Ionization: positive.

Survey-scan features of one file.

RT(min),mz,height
11.07,505.223,1.6e2
11.15,478.258,1.4e3
11.20,520.297,3.3e3
11.20,542.281,1.3e2
11.20,982.457,9.5e1
11.21,579.241,3.0e2
11.21,527.198,1.1e2
11.28,497.283,1.0e2
11.30,522.258,6.0e2
11.30,538.271,1.1e2
11.31,337.256,1.7e2
11.34,523.252,1.5e2
11.35,542.283,9.0e1
11.38,333.225,1.0e2
11.41,478.259,1.4e3
11.42,507.236,1.2e2
11.42,336.247,1.4e2
11.46,542.283,1.1e2
11.46,529.219,9.0e1
11.47,522.258,5.5e2
11.53,1052.527,1.2e2
11.53,560.344,1.0e2
11.53,579.242,9.0e1
11.54,353.251,4.6e2
11.54,261.214,1.0e2
11.54,469.206,8.9e1
11.55,487.214,1.7e2
11.55,546.325,9.8e1
11.56,537.265,5.4e2
11.56,335.241,4.6e2
11.56,1051.524,1.8e2
11.56,532.309,1.1e2
11.57,507.241,1.2e2
11.60,337.257,2.0e2
11.61,597.261,1.1e2
11.66,579.250,1.4e2
11.68,337.255,1.8e2
11.69,354.258,1.0e2
11.71,279.223,1.7e2
11.77,597.260,1.0e2
11.84,496.307,1.3e2
11.85,522.247,1.3e2
11.87,335.240,2.0e2
11.94,496.312,9.4e1
11.99,335.245,2.3e2
11.99,433.210,1.1e2
12.09,454.264,6.5e2
12.13,496.302,1.7e3
12.19,455.264,1.4e2
12.21,522.319,6.2e2
12.46,480.277,9.8e1
12.51,522.319,4.1e2
12.83,338.264,9.1e1
12.87,531.232,1.1e2
12.90,509.253,1.1e2
12.95,338.259,9.2e1
12.99,549.378,1.1e2
13.01,711.414,1.6e2
13.01,873.445,1.4e2
13.01,896.428,9.9e1
13.07,549.374,1.2e2
13.08,531.367,2.4e2
13.08,895.426,2.0e2
13.08,465.193,1.1e2
13.09,531.371,2.2e2
13.09,890.475,1.1e2
13.23,417.217,1.9e2
13.24,337.256,4.5e2
13.24,457.202,1.2e2
13.25,435.225,1.3e2
13.25,457.206,1.1e2
13.27,491.139,9.4e1
13.51,506.221,1.1e2
13.52,466.235,1.3e2
13.53,302.964,9.7e1
13.54,311.240,1.1e3
13.56,893.407,1.0e2
13.56,447.222,3.8e2
13.56,505.220,3.7e2
13.56,312.248,3.1e2
13.56,270.086,1.1e2
13.56,290.601,8.8e1
13.57,465.231,5.1e2
13.57,987.432,9.8e1
13.58,965.452,3.0e2
13.58,483.240,2.0e2
13.59,539.154,2.2e2
13.59,337.259,1.1e2
13.75,417.217,1.1e2
13.79,524.334,1.9e2
14.05,263.226,9.3e1
14.06,337.259,1.1e2
14.07,263.230,9.4e1
14.12,352.304,1.0e2
14.14,337.132,1.5e2
14.15,335.134,3.6e2
14.15,280.225,2.1e2
14.16,279.216,8.1e2
14.21,733.390,1.7e3
14.21,497.277,2.6e2
14.21,728.436,2.6e2
14.21,742.441,1.4e2
14.21,740.870,1.0e2
14.22,531.365,1.1e3
14.22,335.242,1.8e2
14.23,739.367,2.1e2
14.23,756.464,1.6e2
14.23,533.369,1.1e2
14.23,271.076,9.3e1
14.24,711.411,7.0e2
14.24,729.438,1.2e2
14.24,693.400,1.2e2
14.25,549.375,5.2e2
14.25,532.369,4.4e2
14.25,384.171,2.5e2
14.25,385.169,1.3e2
14.26,813.321,1.3e2
14.26,271.179,1.1e2
14.27,767.333,9.1e1
14.28,767.319,8.9e1
14.29,583.368,2.1e2
14.30,600.369,2.1e3
14.30,599.363,4.7e2
14.30,617.372,4.0e2
14.30,633.369,3.6e2
14.30,583.374,2.3e2
14.30,615.359,1.7e2
14.30,581.356,1.4e2
14.30,672.375,1.1e2
14.31,616.364,2.0e2
14.38,505.223,1.9e2
14.42,270.084,9.8e1
14.43,505.217,2.3e2
14.47,311.244,1.5e2
14.48,539.152,1.4e2
14.49,465.231,4.6e2
14.50,541.152,9.4e1
14.51,447.222,4.6e2
14.54,448.227,1.3e2
14.55,505.219,2.4e2
14.55,539.158,1.4e2
14.61,466.236,1.4e2
14.62,256.254,2.9e2
14.66,637.257,6.0e2
14.66,659.240,1.5e2
14.67,314.261,1.3e2
14.68,731.374,5.5e2
14.68,529.350,2.2e2
14.68,732.374,2.1e2
14.69,449.239,1.1e2
14.71,726.422,1.4e2
14.74,467.247,1.4e2
14.75,302.965,1.1e2
14.76,313.257,6.1e2
14.82,508.239,1.1e2
14.83,485.255,1.3e2
14.85,314.263,1.6e2
14.85,467.244,1.4e2
14.87,282.266,3.4e2
14.87,541.166,2.0e2
14.89,508.236,1.2e2
14.92,184.985,1.0e2
14.97,543.165,1.0e2
14.98,508.238,1.5e2
14.99,376.299,9.6e1
15.00,337.151,3.1e2
15.01,735.405,2.8e2
15.01,302.967,9.5e1
15.04,507.233,6.0e2
15.05,282.270,1.2e2
15.09,736.409,1.1e2
15.11,143.963,1.1e2
15.12,139.990,2.1e2
15.13,113.018,9.3e1
15.15,100.512,2.4e2
15.15,111.019,8.1e2
15.15,139.989,2.0e2
15.16,141.982,1.3e2
15.17,140.995,1.0e2
15.18,143.962,1.2e2
15.20,184.983,1.3e2
15.21,112.018,4.5e2
15.23,591.213,3.1e2
15.24,111.524,1.5e2
15.25,589.199,2.4e2
15.26,508.240,9.6e1
15.31,593.228,2.0e3
15.31,559.094,1.1e2
15.32,112.520,9.5e1
15.34,141.981,1.1e2
15.34,600.373,9.3e1
15.55,141.984,9.0e1
15.60,600.373,1.6e2
15.60,617.374,1.5e2
15.61,599.369,1.3e2
15.64,937.504,1.3e2
15.68,571.359,2.0e2
15.79,395.197,2.5e2
15.79,552.513,9.4e1
15.80,397.189,1.3e2
15.86,711.408,1.2e2
15.86,594.554,8.9e1
15.91,564.507,9.7e1
15.95,813.442,1.8e2
15.97,284.280,6.8e2
15.97,578.519,9.4e1
15.98,617.376,1.4e2
15.99,600.372,2.6e2
16.00,599.365,2.4e2
16.00,665.334,1.2e2
16.02,349.257,1.2e2
16.02,389.245,9.2e1
16.02,367.263,5.6e2
16.02,293.272,1.9e2
16.02,620.561,8.8e1
16.03,310.276,2.0e3
16.03,311.293,1.0e3
16.05,580.537,1.0e2
16.07,592.534,9.9e1
16.08,566.521,9.5e1
16.12,594.552,8.9e1
16.18,336.304,1.0e3
16.18,319.283,2.3e2
16.18,606.550,9.4e1
16.19,578.518,8.9e1
16.20,622.574,9.1e1
16.25,633.106,1.1e2
16.31,607.246,2.2e2
16.40,615.099,8.8e1
16.41,624.153,1.1e2
16.41,610.137,4.8e2
16.41,606.548,9.0e1
16.44,612.140,2.2e2
16.50,101.075,1.6e2
16.55,580.524,8.9e1
16.65,391.261,5.8e2
16.65,803.474,3.0e2
16.66,413.237,1.4e3
16.66,414.246,4.2e2
16.66,149.023,1.6e2
16.68,393.274,3.2e2
16.78,594.550,8.8e1
16.79,536.123,1.8e3
16.79,541.080,9.0e2
16.79,550.141,1.4e2
16.87,606.542,8.9e1
16.88,622.577,9.9e1
16.90,620.562,9.2e1
16.93,608.560,9.4e1
16.97,957.462,1.4e2
16.99,697.601,1.4e2
17.00,675.620,3.4e3
17.00,338.283,2.6e3
17.00,338.858,1.6e3
17.00,340.358,1.1e3
17.00,339.118,8.7e2
17.00,340.011,8.2e2
17.00,321.296,7.4e2
17.00,338.757,6.7e2
17.00,339.866,5.9e2
17.00,406.301,4.7e2
17.00,340.763,4.7e2
17.00,339.636,3.6e2
17.00,340.148,2.6e2
17.00,228.188,2.4e2
17.00,341.282,2.3e2
17.00,340.906,2.3e2
17.00,340.255,2.2e2
17.00,341.140,2.0e2
17.00,360.307,1.7e2
17.00,339.496,1.7e2
17.00,954.528,1.6e2
17.00,339.776,1.6e2
17.00,303.292,9.6e1
17.00,374.285,9.5e1
17.01,959.484,9.4e2
17.01,266.162,2.4e2
17.01,250.167,4.6e2
17.02,312.311,3.9e2
17.05,893.404,9.2e1
17.06,933.439,1.5e2
17.06,566.518,8.8e1
17.07,580.527,9.1e1
17.09,441.270,2.7e2
17.09,632.551,9.0e1
17.10,419.292,2.0e2
17.10,578.517,9.8e1
17.11,685.381,6.0e2
17.11,763.453,2.5e2
17.11,708.456,2.4e2
17.11,663.399,2.2e2
17.11,694.435,9.8e1
17.11,742.441,8.9e1
17.12,750.461,8.7e2
17.12,663.407,2.5e2
17.12,604.529,9.2e1
17.12,764.471,5.1e2
17.14,610.570,9.5e1
17.16,650.597,9.5e1
17.17,594.545,1.2e2
17.17,606.542,1.1e2
17.18,622.572,1.3e2
17.18,594.553,1.2e2
17.19,580.537,1.1e2
17.19,632.559,1.0e2
17.19,648.584,9.1e1
17.21,608.564,1.1e2
17.22,226.948,1.0e2
17.22,646.570,8.8e1
17.24,578.522,9.4e1
17.27,590.520,9.0e1
17.28,632.556,1.0e2
17.29,646.576,9.6e1
17.30,596.561,9.6e1
17.31,634.573,1.1e2
17.32,621.386,4.1e2
17.32,552.508,8.9e1
17.33,608.557,1.2e2
17.34,618.544,9.8e1
17.34,610.577,8.9e1
17.36,594.541,1.1e2
17.36,662.604,9.4e1
17.37,592.533,1.2e2
17.38,636.585,1.0e2
17.38,648.593,1.0e2
17.41,610.570,1.0e2
17.42,580.528,1.1e2
17.43,590.520,9.1e1
17.44,797.451,4.1e3
17.44,792.495,4.4e2
17.44,821.469,3.4e2
17.44,731.374,3.0e2
17.44,865.432,2.7e2
17.44,691.353,2.6e2
17.44,753.342,1.4e2
17.45,771.400,4.2e2
17.45,1022.559,1.1e2
17.45,833.398,9.3e1
17.46,594.547,1.1e2
17.46,636.592,1.0e2
17.50,634.570,1.2e2
17.50,596.561,9.8e1
17.50,604.532,9.6e1
17.51,646.570,9.2e1
17.53,578.518,1.0e2
17.54,620.560,1.1e2
17.54,566.522,9.0e1
17.55,606.550,1.1e2
17.56,662.599,8.9e1
17.60,467.077,1.4e2
17.61,144.982,2.9e2
17.61,146.980,1.6e2
17.61,103.961,1.0e2
17.62,265.952,1.1e2
17.67,770.788,1.6e2
17.67,838.762,1.4e2
17.67,498.867,1.5e2
17.68,226.945,3.5e2
17.68,362.907,1.6e2
17.69,702.808,1.7e2
17.69,1042.711,8.9e1
17.70,430.886,2.7e2
17.70,702.801,1.8e2
17.70,566.851,1.8e2
17.70,648.581,9.8e1
17.71,634.828,1.9e2
17.71,974.726,9.7e1
17.72,906.749,1.1e2
17.72,636.583,8.9e1
17.77,634.572,9.6e1
17.78,265.955,1.1e2
17.81,490.782,4.6e2
17.81,486.792,1.7e2
17.82,299.874,1.7e2
17.82,302.882,1.1e2
17.82,308.875,8.9e1
17.83,182.965,2.6e2
17.83,115.969,1.3e2
17.83,303.870,1.3e2
17.83,284.899,9.3e1
17.83,243.876,2.2e2
17.83,223.983,1.3e2
17.84,282.898,1.1e2
17.87,241.874,5.3e2
17.89,213.882,9.9e1
17.92,186.954,1.7e2
17.94,158.960,4.4e2
17.94,182.980,1.7e2
17.94,110.021,2.0e2
17.94,128.955,1.9e2
17.94,111.981,1.1e2
17.97,154.990,1.8e2
17.98,130.968,2.9e2
18.00,234.938,9.7e1
18.05,113.964,5.8e2
18.05,111.977,9.9e1
18.16,246.853,1.3e2
18.19,141.957,5.9e2
18.28,246.858,1.0e2
